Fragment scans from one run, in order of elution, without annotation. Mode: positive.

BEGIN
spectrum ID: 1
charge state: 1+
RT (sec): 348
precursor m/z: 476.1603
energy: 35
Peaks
[162.944, 1.000];
[324.938, 0.941];
[342.699, 0.511];
[324.278, 0.344];
[295.919, 0.164];
[458.095, 0.137];
[180.994, 0.122];
[145.056, 0.109];
[306.866, 0.064];
[133.990, 0.046];
[323.015, 0.037]
END

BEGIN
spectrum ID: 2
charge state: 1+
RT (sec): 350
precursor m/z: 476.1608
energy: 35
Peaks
[163.152, 1.000];
[342.758, 0.462];
[180.855, 0.216];
[457.899, 0.151];
[144.958, 0.132];
[325.244, 0.124];
[133.992, 0.120];
[295.755, 0.112];
[322.711, 0.097];
[217.007, 0.042];
[307.310, 0.023]
END

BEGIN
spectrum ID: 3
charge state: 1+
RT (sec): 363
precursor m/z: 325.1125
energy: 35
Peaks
[162.888, 1.000];
[288.903, 0.502];
[144.974, 0.459];
[271.012, 0.354];
[127.031, 0.262];
[288.215, 0.080];
[97.052, 0.076];
[252.806, 0.060];
[307.038, 0.059];
[108.992, 0.051];
[258.985, 0.036]
END

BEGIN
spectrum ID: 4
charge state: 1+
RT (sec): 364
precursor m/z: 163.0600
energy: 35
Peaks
[117.004, 1.000];
[145.053, 0.727];
[134.962, 0.607];
[107.000, 0.566];
[121.047, 0.287];
[60.078, 0.209];
[104.060, 0.166];
[130.939, 0.112];
[89.080, 0.099];
[105.101, 0.072];
[78.959, 0.053];
[133.894, 0.052];
[143.097, 0.024];
[118.948, 0.024]
END

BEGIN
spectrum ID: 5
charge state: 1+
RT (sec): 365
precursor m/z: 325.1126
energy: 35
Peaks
[288.877, 1.000];
[162.985, 0.606];
[271.173, 0.314];
[144.974, 0.313];
[127.027, 0.225];
[258.931, 0.123];
[252.942, 0.104];
[288.231, 0.094];
[307.150, 0.082];
[247.083, 0.046];
[258.083, 0.043];
[97.040, 0.041];
[109.019, 0.039];
[222.960, 0.030]
END

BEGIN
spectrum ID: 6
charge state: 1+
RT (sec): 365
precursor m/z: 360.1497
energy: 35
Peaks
[324.849, 1.000];
[342.822, 0.217];
[288.869, 0.121];
[180.050, 0.119];
[162.977, 0.103];
[341.970, 0.103];
[324.081, 0.086];
[127.162, 0.070];
[198.080, 0.061];
[306.856, 0.058];
[145.014, 0.037];
[323.273, 0.020]
END

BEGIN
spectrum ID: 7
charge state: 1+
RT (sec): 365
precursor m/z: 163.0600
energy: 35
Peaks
[135.042, 1.000];
[144.966, 0.868];
[117.033, 0.799];
[104.050, 0.464];
[107.134, 0.429];
[102.965, 0.409];
[109.081, 0.152];
[131.053, 0.103];
[121.032, 0.100];
[127.117, 0.094];
[79.049, 0.086];
[85.062, 0.072];
[86.092, 0.067];
[80.967, 0.060]
END

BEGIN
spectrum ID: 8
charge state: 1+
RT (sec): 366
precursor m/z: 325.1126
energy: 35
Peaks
[289.005, 1.000];
[288.348, 0.402];
[271.100, 0.341];
[162.924, 0.299];
[258.878, 0.201];
[144.957, 0.195];
[127.114, 0.137];
[252.982, 0.133];
[307.034, 0.097];
[247.129, 0.044];
[223.015, 0.039];
[217.011, 0.030];
[199.107, 0.027];
[229.119, 0.026]
END

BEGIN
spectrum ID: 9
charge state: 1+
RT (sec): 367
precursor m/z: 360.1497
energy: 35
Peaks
[324.834, 1.000];
[180.051, 0.119];
[342.929, 0.112];
[288.894, 0.104];
[341.983, 0.089];
[198.030, 0.061];
[127.023, 0.047];
[163.084, 0.040];
[306.834, 0.037];
[144.988, 0.024]
END

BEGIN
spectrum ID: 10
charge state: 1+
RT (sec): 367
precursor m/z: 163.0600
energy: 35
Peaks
[134.931, 1.000];
[145.050, 0.494];
[117.119, 0.371];
[103.136, 0.198];
[121.107, 0.120];
[79.048, 0.119];
[104.962, 0.083];
[85.076, 0.046];
[92.976, 0.032];
[127.022, 0.031];
[120.120, 0.030];
[118.956, 0.029];
[114.969, 0.027];
[88.877, 0.021]
END

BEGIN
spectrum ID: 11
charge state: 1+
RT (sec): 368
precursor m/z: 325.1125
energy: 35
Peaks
[288.916, 1.000];
[271.084, 0.279];
[162.960, 0.184];
[288.126, 0.182];
[258.834, 0.160];
[144.935, 0.126];
[253.154, 0.087];
[127.104, 0.085];
[307.161, 0.068];
[223.007, 0.041];
[247.092, 0.038];
[217.021, 0.023]
END

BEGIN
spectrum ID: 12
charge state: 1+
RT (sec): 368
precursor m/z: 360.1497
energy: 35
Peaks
[324.862, 1.000];
[180.050, 0.108];
[288.890, 0.076];
[342.058, 0.062];
[198.028, 0.057];
[342.898, 0.052];
[163.090, 0.028];
[127.115, 0.026];
[145.005, 0.020]
END

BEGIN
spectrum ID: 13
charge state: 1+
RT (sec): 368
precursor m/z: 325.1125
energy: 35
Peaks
[288.981, 1.000];
[288.303, 0.323];
[270.973, 0.318];
[258.792, 0.188];
[162.989, 0.165];
[144.972, 0.119];
[252.938, 0.102];
[306.901, 0.083];
[127.015, 0.082];
[247.019, 0.045];
[287.148, 0.038];
[222.922, 0.032];
[290.068, 0.031];
[217.113, 0.029]
END

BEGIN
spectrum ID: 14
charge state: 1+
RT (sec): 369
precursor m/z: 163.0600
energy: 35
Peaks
[134.985, 1.000];
[117.097, 0.341];
[107.088, 0.338];
[145.110, 0.237];
[78.982, 0.190];
[102.990, 0.167];
[105.125, 0.110];
[103.947, 0.108];
[121.103, 0.103];
[95.062, 0.039];
[109.093, 0.026];
[90.951, 0.021]
END

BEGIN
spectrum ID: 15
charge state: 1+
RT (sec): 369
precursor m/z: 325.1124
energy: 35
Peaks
[288.922, 1.000];
[270.964, 0.328];
[288.193, 0.242];
[162.999, 0.176];
[258.825, 0.151];
[144.910, 0.123];
[252.970, 0.108];
[127.032, 0.095];
[307.003, 0.081];
[247.133, 0.040];
[216.989, 0.034];
[223.129, 0.029];
[257.945, 0.023];
[229.068, 0.023]
END

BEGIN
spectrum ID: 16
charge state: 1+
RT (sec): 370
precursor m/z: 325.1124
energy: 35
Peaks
[288.924, 1.000];
[271.037, 0.290];
[288.261, 0.242];
[258.739, 0.181];
[163.016, 0.129];
[144.967, 0.090];
[252.897, 0.087];
[306.984, 0.082];
[127.034, 0.076];
[289.911, 0.056];
[247.057, 0.038];
[216.937, 0.031];
[223.045, 0.026];
[272.050, 0.025]
END

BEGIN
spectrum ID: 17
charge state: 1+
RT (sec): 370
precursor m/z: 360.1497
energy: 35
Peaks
[324.846, 1.000];
[180.021, 0.106];
[342.022, 0.062];
[198.092, 0.055];
[289.018, 0.051];
[162.871, 0.033];
[342.840, 0.028];
[127.063, 0.023]
END

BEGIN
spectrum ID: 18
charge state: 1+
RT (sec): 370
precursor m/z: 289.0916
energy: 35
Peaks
[271.165, 1.000];
[253.061, 0.533];
[127.113, 0.411];
[225.046, 0.240];
[210.969, 0.170];
[223.114, 0.150];
[241.194, 0.142];
[229.236, 0.126];
[144.984, 0.123];
[243.145, 0.118];
[99.109, 0.094];
[97.013, 0.091];
[259.166, 0.090];
[163.002, 0.087]
END

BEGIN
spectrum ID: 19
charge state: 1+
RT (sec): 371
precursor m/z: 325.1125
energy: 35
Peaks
[288.804, 1.000];
[270.992, 0.280];
[162.912, 0.162];
[258.785, 0.135];
[145.028, 0.096];
[252.979, 0.090];
[127.141, 0.083];
[307.081, 0.065];
[247.023, 0.036];
[223.059, 0.032];
[217.063, 0.028]
END

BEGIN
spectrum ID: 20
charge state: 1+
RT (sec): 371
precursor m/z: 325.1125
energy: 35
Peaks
[288.894, 1.000];
[270.966, 0.271];
[258.767, 0.180];
[288.191, 0.164];
[162.930, 0.161];
[145.028, 0.097];
[252.970, 0.075];
[289.988, 0.072];
[307.014, 0.071];
[127.027, 0.067];
[222.967, 0.034];
[247.033, 0.030];
[272.037, 0.026];
[216.909, 0.026]
END

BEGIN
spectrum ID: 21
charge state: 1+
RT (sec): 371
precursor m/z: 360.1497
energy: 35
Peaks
[324.862, 1.000];
[179.989, 0.085];
[342.114, 0.061];
[288.968, 0.060];
[197.990, 0.048];
[342.932, 0.029];
[162.913, 0.027]
END

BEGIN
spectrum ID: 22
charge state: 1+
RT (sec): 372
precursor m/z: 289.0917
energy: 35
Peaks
[271.091, 1.000];
[200.163, 0.984];
[252.975, 0.852];
[127.037, 0.835];
[145.012, 0.240];
[162.934, 0.156];
[223.045, 0.154];
[211.045, 0.141];
[242.982, 0.115];
[241.084, 0.078];
[280.050, 0.077];
[261.064, 0.067];
[109.026, 0.066];
[199.051, 0.063]
END

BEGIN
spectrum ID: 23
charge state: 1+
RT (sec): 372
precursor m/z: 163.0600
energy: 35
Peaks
[135.102, 1.000];
[107.047, 0.354];
[79.059, 0.323];
[145.138, 0.184];
[105.066, 0.087];
[109.117, 0.053];
[121.006, 0.040];
[58.047, 0.025];
[102.900, 0.023];
[112.934, 0.023]
END

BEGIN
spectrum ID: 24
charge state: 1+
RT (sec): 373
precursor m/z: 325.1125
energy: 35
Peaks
[288.850, 1.000];
[270.988, 0.300];
[288.113, 0.211];
[258.788, 0.160];
[163.096, 0.150];
[144.913, 0.111];
[127.096, 0.094];
[253.180, 0.092];
[306.970, 0.074];
[247.035, 0.040];
[223.178, 0.030];
[229.131, 0.024];
[257.895, 0.024];
[216.992, 0.020]
END

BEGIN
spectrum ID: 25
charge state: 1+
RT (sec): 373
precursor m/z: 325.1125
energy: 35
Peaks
[288.881, 1.000];
[270.999, 0.297];
[288.142, 0.226];
[162.914, 0.159];
[258.810, 0.154];
[144.982, 0.116];
[307.039, 0.083];
[252.916, 0.080];
[127.089, 0.073];
[289.918, 0.053];
[247.113, 0.038];
[217.058, 0.032];
[223.099, 0.022];
[272.074, 0.020]
END

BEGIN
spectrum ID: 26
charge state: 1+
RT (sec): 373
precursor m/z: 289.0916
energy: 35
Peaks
[200.154, 1.000];
[270.999, 0.348];
[252.968, 0.285];
[127.042, 0.268];
[145.109, 0.084];
[223.092, 0.071];
[163.058, 0.063];
[211.048, 0.049];
[243.129, 0.044];
[272.151, 0.041];
[229.082, 0.037];
[241.169, 0.035];
[280.198, 0.032];
[225.121, 0.027]
END

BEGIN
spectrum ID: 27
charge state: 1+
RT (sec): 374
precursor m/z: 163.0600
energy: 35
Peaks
[135.051, 1.000];
[107.034, 0.587];
[145.081, 0.230];
[79.076, 0.165];
[121.100, 0.097];
[105.105, 0.094];
[91.122, 0.069];
[108.953, 0.039];
[104.019, 0.028];
[103.039, 0.028];
[122.161, 0.021]
END

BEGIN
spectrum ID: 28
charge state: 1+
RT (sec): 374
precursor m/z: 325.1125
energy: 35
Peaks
[288.908, 1.000];
[271.010, 0.307];
[288.195, 0.174];
[258.853, 0.164];
[163.138, 0.159];
[145.009, 0.123];
[252.957, 0.115];
[127.121, 0.097];
[307.030, 0.063];
[247.080, 0.038];
[217.003, 0.030];
[287.331, 0.030];
[199.127, 0.024];
[223.237, 0.022]
END

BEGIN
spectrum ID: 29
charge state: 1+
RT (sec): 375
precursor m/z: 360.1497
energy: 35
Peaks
[325.027, 1.000];
[324.239, 0.165];
[180.003, 0.090];
[342.152, 0.080];
[288.963, 0.074];
[198.023, 0.051];
[342.836, 0.044];
[162.904, 0.042];
[144.947, 0.023]
END

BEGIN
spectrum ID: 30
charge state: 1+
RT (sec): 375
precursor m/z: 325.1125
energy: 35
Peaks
[288.820, 1.000];
[270.959, 0.253];
[162.923, 0.149];
[258.743, 0.148];
[144.937, 0.086];
[252.941, 0.080];
[127.052, 0.063];
[307.168, 0.052];
[289.852, 0.031];
[216.861, 0.031];
[247.073, 0.030];
[222.966, 0.021]
END

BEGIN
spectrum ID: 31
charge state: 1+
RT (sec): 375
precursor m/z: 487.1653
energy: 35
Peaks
[324.801, 1.000];
[163.043, 0.374];
[289.140, 0.061];
[144.837, 0.061];
[288.306, 0.034];
[241.268, 0.033];
[222.837, 0.026];
[329.835, 0.026];
[323.148, 0.025];
[382.161, 0.024];
[211.155, 0.021]
END

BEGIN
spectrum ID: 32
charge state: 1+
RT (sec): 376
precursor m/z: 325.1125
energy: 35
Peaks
[288.859, 1.000];
[271.007, 0.309];
[162.932, 0.195];
[288.197, 0.185];
[258.782, 0.163];
[144.966, 0.127];
[252.965, 0.103];
[127.074, 0.096];
[307.090, 0.083];
[247.132, 0.042];
[217.150, 0.027];
[223.148, 0.027];
[199.059, 0.023];
[286.924, 0.022]
END

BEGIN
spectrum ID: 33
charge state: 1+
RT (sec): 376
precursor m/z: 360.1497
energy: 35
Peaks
[324.855, 1.000];
[342.089, 0.077];
[180.058, 0.073];
[289.062, 0.064];
[162.982, 0.058];
[342.859, 0.050];
[198.021, 0.042];
[144.971, 0.022]
END

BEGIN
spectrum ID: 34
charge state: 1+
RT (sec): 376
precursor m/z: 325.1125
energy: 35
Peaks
[288.970, 1.000];
[288.245, 0.337];
[270.981, 0.296];
[162.930, 0.177];
[258.830, 0.175];
[144.996, 0.114];
[253.017, 0.098];
[306.957, 0.081];
[127.019, 0.073];
[247.141, 0.034];
[216.945, 0.031];
[257.886, 0.026];
[223.178, 0.023]
END

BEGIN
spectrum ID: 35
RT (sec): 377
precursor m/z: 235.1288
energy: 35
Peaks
[217.152, 1.000];
[86.042, 0.372];
[106.068, 0.248];
[88.060, 0.114];
[218.211, 0.058]
END

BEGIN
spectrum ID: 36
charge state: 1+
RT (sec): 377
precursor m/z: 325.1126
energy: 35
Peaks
[288.851, 1.000];
[270.980, 0.313];
[288.159, 0.211];
[162.922, 0.203];
[258.814, 0.159];
[252.953, 0.126];
[144.971, 0.126];
[127.075, 0.097];
[307.117, 0.077];
[247.101, 0.044];
[217.006, 0.038];
[223.276, 0.024];
[257.866, 0.023]
END

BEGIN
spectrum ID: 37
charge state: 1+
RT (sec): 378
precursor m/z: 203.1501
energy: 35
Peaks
[158.122, 1.000];
[115.988, 0.551];
[88.066, 0.343];
[114.047, 0.124];
[70.019, 0.081];
[159.169, 0.068];
[168.039, 0.051];
[186.115, 0.046];
[138.166, 0.031];
[185.234, 0.030];
[117.053, 0.030];
[126.035, 0.028];
[71.103, 0.026];
[133.152, 0.022]
END

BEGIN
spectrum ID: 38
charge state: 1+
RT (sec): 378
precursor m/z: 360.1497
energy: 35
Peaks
[324.870, 1.000];
[342.108, 0.107];
[342.864, 0.072];
[288.975, 0.072];
[180.023, 0.061];
[163.051, 0.061];
[198.021, 0.038];
[127.038, 0.026];
[145.110, 0.024];
[306.964, 0.022]
END

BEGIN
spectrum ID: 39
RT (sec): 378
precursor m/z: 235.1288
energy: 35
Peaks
[217.098, 1.000];
[86.052, 0.375];
[106.077, 0.263];
[88.046, 0.105];
[218.179, 0.051]
END

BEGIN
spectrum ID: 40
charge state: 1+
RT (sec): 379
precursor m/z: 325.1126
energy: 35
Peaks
[288.875, 1.000];
[271.008, 0.301];
[162.920, 0.204];
[288.031, 0.175];
[258.869, 0.170];
[144.924, 0.130];
[253.080, 0.106];
[126.996, 0.103];
[307.079, 0.064];
[216.902, 0.036];
[223.097, 0.035];
[247.191, 0.030]
END

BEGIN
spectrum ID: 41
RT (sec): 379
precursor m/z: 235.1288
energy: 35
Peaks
[217.108, 1.000];
[86.031, 0.534];
[106.056, 0.243];
[88.062, 0.083];
[218.179, 0.070]
END

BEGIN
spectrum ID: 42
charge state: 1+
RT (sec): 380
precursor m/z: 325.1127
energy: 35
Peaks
[288.892, 1.000];
[271.085, 0.301];
[163.011, 0.230];
[288.209, 0.171];
[144.937, 0.147];
[258.940, 0.140];
[127.057, 0.112];
[253.133, 0.094];
[307.093, 0.084];
[247.049, 0.037];
[258.159, 0.029];
[223.070, 0.025];
[217.072, 0.023];
[229.132, 0.022]
END

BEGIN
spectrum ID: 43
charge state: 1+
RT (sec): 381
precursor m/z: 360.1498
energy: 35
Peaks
[324.877, 1.000];
[342.831, 0.220];
[324.144, 0.209];
[342.139, 0.154];
[289.010, 0.102];
[162.956, 0.077];
[180.066, 0.059];
[127.105, 0.041];
[198.181, 0.040];
[307.107, 0.031];
[153.005, 0.029];
[145.143, 0.027];
[288.246, 0.023]
END

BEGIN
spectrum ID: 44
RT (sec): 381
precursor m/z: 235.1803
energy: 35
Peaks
[217.086, 1.000];
[86.082, 0.951];
[106.063, 0.262];
[88.080, 0.105];
[218.128, 0.070];
[87.093, 0.053]
END

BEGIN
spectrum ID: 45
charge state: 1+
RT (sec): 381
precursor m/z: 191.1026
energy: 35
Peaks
[173.064, 1.000];
[174.107, 0.395];
[61.998, 0.272];
[128.071, 0.028];
[124.113, 0.026]
END

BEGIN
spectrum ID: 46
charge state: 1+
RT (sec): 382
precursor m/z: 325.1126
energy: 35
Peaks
[288.993, 1.000];
[271.129, 0.325];
[163.081, 0.222];
[258.878, 0.200];
[144.939, 0.185];
[127.088, 0.138];
[252.978, 0.133];
[307.174, 0.077];
[246.988, 0.040];
[223.091, 0.037];
[216.921, 0.036];
[199.122, 0.030];
[229.096, 0.026];
[240.900, 0.025]
END

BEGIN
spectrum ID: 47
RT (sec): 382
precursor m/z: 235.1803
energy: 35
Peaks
[86.061, 1.000];
[217.143, 0.619];
[106.022, 0.138];
[87.059, 0.051];
[218.112, 0.044]
END

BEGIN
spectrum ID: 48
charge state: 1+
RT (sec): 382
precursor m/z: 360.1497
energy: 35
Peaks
[324.823, 1.000];
[342.762, 0.423];
[288.860, 0.143];
[323.952, 0.130];
[306.933, 0.072];
[163.003, 0.063];
[180.022, 0.055];
[198.110, 0.045];
[341.741, 0.037];
[127.089, 0.035];
[145.075, 0.033];
[153.107, 0.031];
[276.772, 0.030]
END

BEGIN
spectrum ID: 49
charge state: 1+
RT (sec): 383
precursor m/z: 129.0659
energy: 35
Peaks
[83.037, 1.000]
END

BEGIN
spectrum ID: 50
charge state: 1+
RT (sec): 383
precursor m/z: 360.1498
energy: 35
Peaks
[324.808, 1.000];
[342.707, 0.417];
[289.084, 0.094];
[306.994, 0.069];
[323.669, 0.050];
[180.046, 0.044];
[198.085, 0.044];
[163.093, 0.040];
[341.672, 0.039];
[144.960, 0.028];
[127.094, 0.027];
[276.948, 0.026];
[258.860, 0.024];
[153.018, 0.021]
END

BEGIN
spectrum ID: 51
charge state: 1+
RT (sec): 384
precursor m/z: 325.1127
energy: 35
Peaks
[288.849, 1.000];
[271.023, 0.293];
[163.052, 0.262];
[145.002, 0.180];
[258.745, 0.160];
[127.126, 0.134];
[252.958, 0.097];
[307.134, 0.095];
[287.854, 0.069];
[247.048, 0.039];
[216.879, 0.034];
[222.950, 0.032];
[135.132, 0.030];
[97.032, 0.025]
END

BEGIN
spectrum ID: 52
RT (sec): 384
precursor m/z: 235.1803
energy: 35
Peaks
[86.047, 1.000];
[217.128, 0.291];
[106.056, 0.073];
[88.064, 0.028];
[218.176, 0.020]
END

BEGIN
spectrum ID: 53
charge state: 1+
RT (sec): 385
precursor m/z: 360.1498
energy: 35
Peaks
[324.900, 1.000];
[342.802, 0.483];
[324.176, 0.186];
[288.993, 0.136];
[342.072, 0.099];
[306.943, 0.098];
[180.025, 0.059];
[198.160, 0.053];
[163.024, 0.041];
[127.062, 0.038];
[258.772, 0.037];
[144.949, 0.037];
[323.300, 0.022];
[288.242, 0.021]
END

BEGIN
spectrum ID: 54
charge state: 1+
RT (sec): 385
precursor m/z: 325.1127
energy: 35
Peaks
[288.858, 1.000];
[271.090, 0.305];
[163.043, 0.270];
[258.812, 0.167];
[145.120, 0.164];
[127.044, 0.156];
[252.975, 0.099];
[288.229, 0.095];
[307.187, 0.071];
[247.123, 0.043];
[223.127, 0.032];
[216.943, 0.032];
[97.029, 0.024];
[229.012, 0.021]
END

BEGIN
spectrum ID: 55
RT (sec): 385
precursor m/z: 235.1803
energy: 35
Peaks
[86.048, 1.000];
[217.129, 0.199];
[87.089, 0.057];
[106.121, 0.028]
END

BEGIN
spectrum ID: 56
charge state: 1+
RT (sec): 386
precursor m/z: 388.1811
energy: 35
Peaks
[324.966, 1.000];
[289.028, 0.505];
[127.088, 0.461];
[144.982, 0.371];
[162.956, 0.314];
[208.170, 0.284];
[226.161, 0.252];
[370.237, 0.157];
[270.822, 0.146];
[258.997, 0.141];
[307.115, 0.124];
[253.123, 0.124];
[324.233, 0.104];
[258.082, 0.100]
END

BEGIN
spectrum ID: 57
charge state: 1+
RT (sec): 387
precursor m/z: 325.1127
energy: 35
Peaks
[288.808, 1.000];
[271.101, 0.296];
[162.943, 0.291];
[144.917, 0.202];
[258.857, 0.156];
[127.066, 0.152];
[307.030, 0.090];
[253.108, 0.072];
[287.970, 0.047];
[247.007, 0.043];
[216.865, 0.036];
[287.351, 0.031];
[222.982, 0.024];
[257.928, 0.024]
END

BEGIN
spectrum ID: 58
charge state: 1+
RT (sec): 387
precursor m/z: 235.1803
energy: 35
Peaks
[86.029, 1.000];
[217.172, 0.140]
END

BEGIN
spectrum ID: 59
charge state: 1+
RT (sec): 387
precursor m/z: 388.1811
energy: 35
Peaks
[325.052, 1.000];
[289.006, 0.771];
[126.970, 0.708];
[324.358, 0.475];
[162.976, 0.418];
[208.193, 0.402];
[145.037, 0.376];
[226.009, 0.343];
[258.940, 0.266];
[306.814, 0.172];
[258.151, 0.168];
[134.115, 0.140];
[288.202, 0.127];
[271.039, 0.097]
END

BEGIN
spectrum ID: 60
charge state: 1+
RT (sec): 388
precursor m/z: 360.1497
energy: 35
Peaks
[324.791, 1.000];
[342.834, 0.542];
[323.983, 0.146];
[288.870, 0.137];
[306.838, 0.135];
[342.219, 0.067];
[180.051, 0.064];
[276.829, 0.050];
[198.139, 0.050];
[163.055, 0.041];
[144.952, 0.036];
[127.054, 0.030];
[258.981, 0.023]
END

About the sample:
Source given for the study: Cucurbita maxima
MS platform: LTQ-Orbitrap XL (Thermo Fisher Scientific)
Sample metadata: organism: Cucurbita maxima; treatment: boiled; tissue: fruit; isolate: KDRI2022_SE67_CM0001
Study: LC-MS analysis of boiled squash
